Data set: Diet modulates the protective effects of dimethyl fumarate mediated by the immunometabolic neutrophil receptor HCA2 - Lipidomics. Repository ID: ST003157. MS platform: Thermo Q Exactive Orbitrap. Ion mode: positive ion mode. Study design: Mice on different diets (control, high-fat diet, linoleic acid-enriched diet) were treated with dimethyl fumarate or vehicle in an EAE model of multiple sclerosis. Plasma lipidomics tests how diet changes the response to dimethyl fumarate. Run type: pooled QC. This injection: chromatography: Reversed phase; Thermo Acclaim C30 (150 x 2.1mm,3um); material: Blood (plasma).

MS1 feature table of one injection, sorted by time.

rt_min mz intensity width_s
14.26 916.5432 4.0e5 13
14.26 984.5317 3.7e5 11
14.26 960.5907 2.9e5 20
14.26 1171.7824 2.5e5 11
14.30 848.6528 9.3e6 22
14.30 866.6635 6.3e6 18
14.30 870.6352 1.5e6 16
14.30 888.6460 8.1e5 16
14.30 857.6384 5.8e5 18
14.30 840.6132 5.7e5 14
14.30 862.5930 5.4e5 14
14.30 884.5757 4.5e5 14
14.34 705.5637 3.2e5 16
14.38 818.6458 1.7e6 20
14.38 778.6563 5.3e5 14
14.38 796.6706 4.1e5 11
14.38 874.2657 4.0e5 11
14.38 968.7107 3.5e5 11
14.38 873.2676 3.4e5 9
14.38 878.6604 2.9e5 18
14.41 828.6929 1.7e6 11
14.41 666.6396 1.7e6 11
14.41 936.7049 6.7e5 15
14.41 900.6835 5.7e5 18
14.41 1181.8254 4.8e5 11
14.41 648.6287 3.9e5 11
14.41 1203.8078 3.8e5 11
14.45 822.6360 6.2e6 19
14.45 1083.9292 4.5e6 14
14.45 641.5868 2.4e6 23
14.45 832.6213 6.3e5 14
14.45 844.6189 6.0e5 21
14.45 1099.9028 3.5e5 14
14.45 962.5459 3.2e5 11
14.45 894.5567 2.9e5 11
14.45 690.5078 2.4e5 87
14.49 569.4326 8.8e6 14
14.49 531.4773 8.1e6 14
14.49 782.6054 6.7e6 14
14.49 1078.9740 6.3e6 14
14.49 591.4952 5.7e6 15
14.49 663.4529 1.0e6 28
14.49 535.4720 9.6e5 12
14.49 1121.9651 9.5e5 12
14.49 492.4414 9.5e5 12
14.49 479.4092 6.9e5 12
14.49 744.5908 4.1e5 14
14.49 704.5584 3.4e5 16
14.49 401.3409 2.7e5 12
14.56 748.6211 5.5e6 29
14.56 821.6499 4.1e6 21
14.56 576.5347 2.6e6 19
14.56 640.6229 2.0e6 13
14.56 756.5905 1.3e6 13
14.56 889.6392 1.1e6 21
14.56 1186.0184 6.9e5 13
14.56 793.6341 6.3e5 16
14.56 752.6399 6.0e5 19
14.56 770.6483 5.9e5 16
14.56 1030.6839 5.6e5 13
14.56 685.5510 5.1e5 122
14.56 774.5402 4.5e5 16
14.56 957.6262 4.4e5 16
14.56 622.6118 3.7e5 13
14.56 1025.6144 2.8e5 16
14.56 768.5552 2.5e5 13
14.60 612.5561 1.1e7 13
14.60 986.7207 9.9e6 13
14.60 1212.0341 4.2e6 9
14.60 730.5741 3.2e6 16
14.60 1147.9815 2.9e6 10
14.60 313.2731 1.4e6 13
14.60 662.5711 1.3e6 12
14.60 1008.7024 9.8e5 13
14.60 752.5566 6.9e5 13
14.60 627.5339 5.0e5 13
14.60 693.5422 3.2e5 13
14.60 429.3724 2.9e5 19
14.60 575.5015 2.6e5 16
14.66 806.6049 1.2e7 12
14.66 1238.0494 6.0e6 12
14.66 339.2886 3.4e6 12
14.66 667.5263 3.4e6 16
14.66 828.5871 2.3e6 12
14.66 665.5857 1.4e6 12
14.66 850.5708 1.2e6 12
14.66 617.5846 9.3e5 19
14.66 719.5571 9.1e5 19
14.66 621.5455 7.5e5 12
14.66 854.6618 7.0e5 25
14.66 972.7324 5.8e5 12
14.66 816.6098 4.3e5 18
14.66 994.7140 4.1e5 9
14.66 838.5923 3.5e5 19
14.71 1228.0285 1.2e7 9
14.71 411.3460 1.1e7 12
14.71 850.6666 1.1e7 21
14.71 649.4790 8.9e6 12
14.71 439.3773 8.8e6 12
14.71 656.5812 7.5e6 12
14.71 659.5000 1.4e6 12
14.71 711.5136 8.2e5 9
14.71 702.4932 3.3e5 12
14.76 798.6365 3.2e6 15
14.76 796.6181 2.4e6 18
14.76 872.6493 1.7e6 16
14.76 802.5731 1.7e6 9
14.76 794.6420 1.2e6 37
14.76 1107.6165 8.5e5 31
14.76 916.6783 8.0e5 22
14.76 770.6033 7.6e5 30
14.76 820.6180 6.4e5 28
14.76 780.5528 5.2e5 40
14.81 780.5892 1.2e7 12
14.81 846.6321 6.5e6 16
14.81 1446.1810 4.3e6 13
14.81 828.6437 3.8e6 19
14.81 1593.2652 3.5e6 9
14.81 1595.2717 1.7e6 13
14.81 1459.2156 1.4e6 16
14.81 920.6436 1.3e6 25
14.81 1344.4868 1.1e6 16
14.81 1318.9866 5.7e5 16
14.81 1180.6692 3.6e5 16
14.81 718.6093 2.9e5 22
14.86 1242.0033 9.7e6 13
14.86 876.6823 6.8e6 19
14.86 851.6370 3.7e6 16
14.86 1716.3291 3.6e6 11
14.86 1275.9970 3.5e6 16
14.86 776.5898 1.9e6 16
14.86 1637.3297 1.9e6 13
14.86 1659.3095 1.6e6 11
14.86 795.6747 1.5e6 16
14.86 467.4088 1.3e6 13
14.86 1309.9917 1.2e6 13
14.86 917.6705 1.1e6 22
14.86 1635.3227 1.0e6 13
14.86 1284.4962 7.2e5 16
14.86 1691.3271 7.0e5 20
14.86 872.7310 6.6e5 19
14.86 1271.4861 6.6e5 13
14.86 1619.2811 6.0e5 22
14.86 897.6359 5.1e5 16
14.86 870.1614 4.6e5 16
14.86 904.1534 4.5e5 16
14.86 1305.9776 3.1e5 22
14.91 1506.8996 9.7e6 17
14.91 962.7189 5.6e6 13
14.91 836.1649 3.1e6 16
14.91 744.6258 1.8e6 22
14.91 1589.1142 1.6e6 13
14.91 1577.6202 1.5e6 13
14.91 591.5705 1.5e6 17
14.91 1182.2741 1.2e6 10
14.91 835.5992 1.2e6 19
14.91 1632.3297 8.1e5 10
14.91 1344.9891 7.8e5 13
14.91 898.6657 7.6e5 19
14.91 1468.9212 6.3e5 13
14.91 1545.2621 6.2e5 17
14.98 732.5888 3.1e6 17
14.98 971.6406 2.4e6 25
14.98 1039.6275 1.4e6 25
14.98 585.4292 1.4e6 13
14.98 1482.2172 1.4e6 13
14.98 1653.3099 1.3e6 10
14.98 431.3878 1.0e6 13
14.98 921.6458 6.0e5 19
14.98 775.9355 4.9e5 13
14.98 961.6102 3.4e5 22
14.98 766.6073 3.3e5 25
15.03 838.6287 1.1e7 25
15.03 994.7256 2.3e6 12
15.03 1625.2861 1.7e6 22
15.03 906.6168 1.6e6 27
15.03 654.5666 1.6e6 28
15.03 664.5870 1.1e6 13
15.03 670.5457 9.1e5 23
15.03 890.6632 8.8e5 16
15.03 1603.3059 7.9e5 16
15.03 988.6314 4.4e5 22
15.03 667.6020 4.3e5 16
15.08 812.6144 1.1e7 19
15.08 842.6624 4.8e6 25
15.08 1622.3291 4.2e6 12
15.08 638.5722 2.4e6 15
15.08 880.6016 1.6e6 15
15.08 1600.3520 1.1e6 15
15.08 1216.4933 1.0e6 12
15.08 616.5640 9.8e5 12
15.08 864.6446 7.8e5 25
15.08 823.1580 7.3e5 9
15.08 576.5704 6.3e5 9
15.08 1690.3220 5.6e5 9
15.08 1281.8430 4.6e5 15
15.08 771.6404 4.5e5 15
15.08 962.6167 4.4e5 15
15.08 897.5894 3.5e5 12
15.08 870.6356 3.4e5 15
15.08 594.5812 2.7e5 12
15.08 1030.6005 2.4e5 22
15.13 877.6384 7.3e6 15
15.13 643.5272 4.3e6 15
15.13 1596.3123 3.7e6 12
15.13 756.5911 2.7e6 15
15.13 1430.1861 1.9e6 12
15.13 945.6265 1.9e6 18
15.13 819.6943 1.2e6 15
15.13 894.6290 1.2e6 18
15.13 825.6222 1.1e6 15
15.13 1013.6133 1.1e6 18
15.13 1599.2700 1.1e6 15
15.13 750.5763 7.4e5 15
15.13 867.6095 7.2e5 12
15.13 1591.2479 6.8e5 22
15.13 1081.5999 5.5e5 20
15.13 778.5747 5.4e5 9
15.13 769.6575 5.2e5 15
15.13 1027.6290 3.6e5 12
15.13 935.5931 3.6e5 18
15.18 782.6072 1.2e7 15
15.18 822.6326 3.2e6 18
15.18 641.5870 3.1e6 12
15.18 804.5872 2.3e6 12
15.18 826.5687 1.1e6 12
15.18 1569.2698 8.2e5 18
15.18 854.6660 6.0e5 9
15.18 1614.2345 5.1e5 12
15.18 894.5598 4.6e5 15
15.18 861.6847 4.6e5 15
15.18 933.7156 4.0e5 15
15.18 962.5446 3.3e5 12
15.18 800.6225 2.4e5 19
15.23 1619.3281 5.0e6 9
15.23 659.5228 2.0e6 25
15.23 628.6034 1.9e6 14
15.23 839.6995 1.9e6 18
15.23 646.6134 1.0e6 11
15.23 853.6874 7.9e5 40
15.23 914.6604 5.9e5 14
15.23 1012.7379 5.1e5 11
15.23 836.6159 3.2e5 25
15.23 1469.1945 3.0e5 9
15.28 630.6189 1.1e7 11
15.28 668.5959 3.5e6 14
15.28 892.6804 3.2e6 16
15.28 812.6907 2.6e6 11
15.28 1642.3400 2.5e6 11
15.28 669.5427 2.0e6 29
15.28 680.5835 1.7e6 15
15.28 612.6083 1.5e6 11
15.28 1368.3857 1.2e6 9
15.28 1649.3083 1.1e6 11
15.28 900.6513 9.0e5 13
15.28 1036.6271 4.9e5 9
15.28 890.6227 4.6e5 16
15.28 1495.2140 4.3e5 7
15.28 519.4413 3.9e5 11
15.28 988.7361 3.6e5 9
15.33 685.5381 2.2e6 11
15.33 1217.8247 4.3e5 11
15.33 774.6024 3.5e5 11
15.39 996.7438 1.6e6 13
15.39 1018.7254 2.7e5 11
15.42 529.4623 4.2e6 12
15.42 671.5234 3.2e6 12
15.42 666.5681 1.9e6 12
15.42 569.4548 1.2e6 12
15.42 545.4572 7.8e5 12
15.42 473.3994 5.6e5 12
15.42 694.5986 4.9e5 9
15.42 555.5817 4.8e5 12
15.42 546.4625 4.7e5 12
15.42 870.5590 3.5e5 12
15.42 828.5879 3.2e5 12
15.42 938.5469 2.7e5 10
15.42 687.4971 2.6e5 12
15.45 766.6571 1.1e7 13
15.45 784.6681 9.3e6 13
15.45 758.6076 5.4e6 12
15.45 604.6035 5.0e6 13
15.45 617.5877 1.8e6 12
15.45 1590.3104 1.2e6 8
15.45 780.5901 1.1e6 15
15.45 802.5723 8.1e5 12
15.45 586.5928 7.3e5 13
15.45 874.6331 5.5e5 10
15.45 643.5834 4.7e5 10
15.45 602.5885 3.8e5 10
15.45 1010.6124 3.4e5 10
15.45 622.6142 3.2e5 17
15.45 620.5983 2.4e5 10
15.50 866.6643 4.8e6 16
15.50 970.7278 2.7e6 13
15.50 888.6465 7.8e5 14
15.50 654.6405 7.8e5 12
15.50 1621.3378 4.8e5 10
15.50 890.6614 4.7e5 17
15.50 992.7100 4.6e5 10
15.50 669.6215 4.1e5 12
15.55 906.2609 4.8e6 12
15.55 868.6795 3.0e6 22
15.55 903.6559 2.5e6 17
15.55 850.6692 2.4e6 19
15.55 971.6446 8.9e5 17
15.55 695.5595 8.1e5 14
15.55 1039.6312 7.2e5 17
15.55 631.5283 5.3e5 14
15.55 920.6460 4.3e5 16
15.55 872.6515 4.0e5 17
15.55 1175.6068 2.6e5 17
15.55 690.6043 2.6e5 12
15.55 562.5203 2.5e5 9
15.55 893.6276 2.4e5 17
15.60 864.6859 4.5e5 18
15.60 657.5439 3.4e5 16
15.63 647.5201 1.2e6 13
15.63 827.6719 9.5e5 11
15.63 642.5666 5.0e5 10
15.63 900.6861 4.7e5 17
15.65 935.7330 1.1e6 11
15.65 1079.9016 4.0e5 7
15.68 1498.9393 7.8e5 11
15.68 685.4376 6.2e5 14
15.68 1520.9204 4.5e5 9
15.68 1515.9672 3.8e5 9
15.68 711.5559 2.8e5 13
15.72 618.5810 3.0e5 10
15.75 688.6236 2.8e6 12
15.75 666.6415 2.2e6 10
15.75 808.6238 1.0e6 22
15.75 648.6301 3.2e5 24
15.78 842.6652 5.5e6 21
15.78 827.7034 5.0e6 15
15.78 972.7453 1.1e6 10
15.78 849.6852 1.1e6 15
15.78 593.6001 8.9e5 12
15.78 864.6471 6.6e5 22
15.78 946.7298 5.4e5 10
15.78 615.5818 4.7e5 10
15.78 917.6737 3.4e5 27
15.78 756.6167 2.5e5 10
15.78 761.5697 2.5e5 8
15.78 932.6359 2.4e5 17
15.82 789.6867 2.4e6 15
15.82 832.6661 1.5e6 10
15.82 656.5975 1.0e6 10
15.82 784.6245 8.0e5 13
15.82 811.6679 5.5e5 17
15.82 992.7646 4.3e5 12
15.82 752.6215 4.0e5 10
15.82 616.6051 3.7e5 12
15.82 792.6722 3.7e5 12
15.82 810.6867 3.1e5 10
15.82 1014.7479 2.8e5 12
15.82 630.6205 2.7e5 12
15.82 634.6154 2.5e5 12
15.85 705.5018 4.0e5 32
15.85 858.6400 2.9e5 11
15.85 727.4846 2.5e5 26
15.91 619.6036 4.1e5 14
15.91 669.5447 2.4e5 14
15.94 662.6071 2.9e6 12
15.94 640.6252 2.5e6 12
15.94 622.6144 4.3e5 12
15.96 746.6068 8.5e5 18
16.01 833.7102 1.9e6 14
16.01 684.6505 1.2e6 10
16.01 846.7050 1.0e6 9
16.01 902.7010 9.7e5 16
16.01 1095.6172 9.1e5 15
16.01 804.6486 7.1e5 16
16.01 855.6929 7.0e5 14
16.01 874.6687 6.3e5 24
16.01 839.6383 6.3e5 14
16.01 905.6694 6.0e5 15
16.01 889.6894 4.5e5 14
16.01 1109.6330 4.4e5 16
16.01 1463.2842 4.2e5 9
16.01 1041.6451 4.1e5 15
16.01 821.6676 4.1e5 12
16.01 808.6614 4.0e5 10
16.01 831.6651 3.8e5 25
16.01 733.5948 3.5e5 10
16.01 782.6073 3.2e5 12
16.01 677.5480 3.1e5 11
16.01 796.6233 3.0e5 14
16.01 1231.5923 3.0e5 15
16.01 764.5932 2.7e5 13
16.05 891.6542 5.8e6 15
16.05 959.6418 1.8e6 15
16.05 1027.6294 1.3e6 16
16.05 948.7427 7.4e5 14
16.05 908.6443 7.2e5 16
16.05 1624.3448 6.8e5 11
16.05 630.5798 6.1e5 14
16.05 881.6251 5.2e5 15
16.05 973.6568 4.1e5 15
16.05 976.6304 3.5e5 15
